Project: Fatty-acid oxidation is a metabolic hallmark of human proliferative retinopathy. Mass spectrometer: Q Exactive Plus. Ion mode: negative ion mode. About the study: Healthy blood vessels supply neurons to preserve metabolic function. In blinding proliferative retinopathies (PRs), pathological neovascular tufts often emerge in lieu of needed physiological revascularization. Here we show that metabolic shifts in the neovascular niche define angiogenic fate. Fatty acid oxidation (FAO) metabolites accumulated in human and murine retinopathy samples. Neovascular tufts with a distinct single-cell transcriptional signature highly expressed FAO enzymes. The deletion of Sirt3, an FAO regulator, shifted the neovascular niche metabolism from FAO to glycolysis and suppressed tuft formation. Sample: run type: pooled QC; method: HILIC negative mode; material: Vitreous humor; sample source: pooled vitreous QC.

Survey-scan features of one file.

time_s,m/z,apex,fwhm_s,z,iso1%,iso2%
140,227.202,1.7e5,29,-,-,-
140,312.988,1.6e5,12,-,-,-
140,146.082,9.2e5,3,-,-,-
140,212.067,7.0e5,17,-,-,-
140,71.014,5.6e5,10,-,-,-
140,175.036,3.2e5,7,-,-,-
140,262.231,1.7e5,15,-,-,-
141,88.040,1.7e6,2,-,-,-
141,76.970,1.6e6,2,-,-,-
141,232.925,8.8e5,17,-,-,-
141,182.979,1.7e5,12,-,-,-
141,287.044,2.0e5,15,-,-,-
141,175.051,3.3e5,10,-,-,-
141,173.958,1.1e6,20,-,-,-
141,127.001,9.2e5,2,-,-,-
141,188.978,1.7e5,19,-,-,-
142,377.086,4.6e5,12,1,14,-
142,232.979,4.1e5,18,-,-,-
142,246.995,1.6e5,17,-,-,-
142,404.105,6.9e5,13,-,-,-
142,188.971,6.6e5,22,-,-,-
142,158.912,4.3e5,36,-,-,-
142,274.060,3.7e5,17,-,-,-
142,174.955,8.0e5,20,-,-,-
142,129.020,2.6e5,6,-,-,-
143,211.010,2.7e5,26,-,-,-
143,199.171,1.9e5,35,-,-,-
143,309.171,1.7e5,4,-,-,-
143,299.063,5.5e5,25,-,-,-
144,212.090,1.3e6,3,-,-,-
144,130.082,3.2e5,3,-,-,-
145,95.980,2.0e5,17,-,-,-
145,175.036,2.9e5,6,-,-,-
145,85.030,1.7e5,3,-,-,-
146,76.970,1.5e6,3,-,-,-
146,142.020,8.4e5,16,-,-,-
146,326.146,2.2e5,6,-,-,-
146,221.012,4.6e5,11,-,-,-
146,514.303,2.1e5,10,-,-,-
146,100.934,1.1e6,3,-,-,-
146,225.062,6.9e5,12,1,13,-
146,341.110,6.0e5,16,-,-,-
146,105.990,2.1e5,33,-,-,-
146,358.155,2.0e5,3,-,-,-
146,472.204,1.6e5,5,-,-,-
146,127.001,1.2e6,4,-,-,-
146,400.093,3.2e5,12,-,-,-
147,76.970,1.6e6,5,-,-,-
147,132.996,1.7e5,10,-,-,-
148,180.060,1.6e6,11,-,-,-
148,127.001,1.4e6,1,-,-,-
148,304.053,4.8e5,6,-,-,-
148,121.030,4.4e5,33,-,-,-
148,283.164,4.0e5,7,1,9,-
148,283.114,3.5e5,8,-,-,-
148,209.074,2.4e5,25,-,-,-
148,226.075,1.9e5,4,-,-,-
148,370.191,1.8e5,3,-,-,-
148,356.175,1.8e6,9,1,16,-
148,401.131,5.7e5,11,1,25,-
148,318.069,4.3e5,7,-,-,-
148,85.029,1.8e5,3,-,-,-
148,142.020,1.2e6,2,-,-,-
148,283.139,4.1e5,6,-,-,-
148,383.121,2.2e5,22,-,-,-
148,153.319,1.9e5,8,-,-,-
148,100.934,1.1e6,3,-,-,-
148,160.912,4.0e5,36,-,-,-
148,472.179,3.2e5,7,1,16,-
148,202.986,1.8e5,7,-,-,-
148,143.108,1.6e5,9,-,-,-
149,261.059,2.6e5,13,-,-,-
149,115.921,2.1e5,14,-,-,-
149,111.761,2.0e5,8,-,-,-
149,132.094,1.9e5,6,-,-,-
149,137.036,1.8e5,12,-,-,-
150,119.017,1.4e6,28,-,-,-
150,181.060,3.0e5,10,-,-,-
150,141.011,3.1e5,3,-,-,-
150,202.054,2.3e5,9,-,-,-
150,212.067,1.2e6,12,-,-,-
150,365.110,2.8e5,7,-,-,-
150,198.050,1.8e5,4,-,-,-
150,152.044,2.5e5,11,-,-,-
150,215.040,2.4e5,6,-,-,-
151,213.093,3.1e5,9,-,-,-
151,220.065,3.1e5,25,-,-,-
151,146.966,3.0e5,22,-,-,-
151,141.012,3.3e5,2,-,-,-
151,205.054,3.2e5,29,-,-,-
152,71.014,2.8e5,4,-,-,-
152,294.094,2.6e5,8,-,-,-
152,459.313,2.5e5,5,-,-,-
152,215.065,2.1e5,6,-,-,-
153,416.271,4.4e5,10,-,-,-
153,390.255,3.1e5,15,-,-,-
153,220.119,3.0e5,10,-,-,-
153,233.047,2.9e5,4,-,-,-
153,334.144,2.2e5,9,-,-,-
153,120.425,1.8e5,5,-,-,-
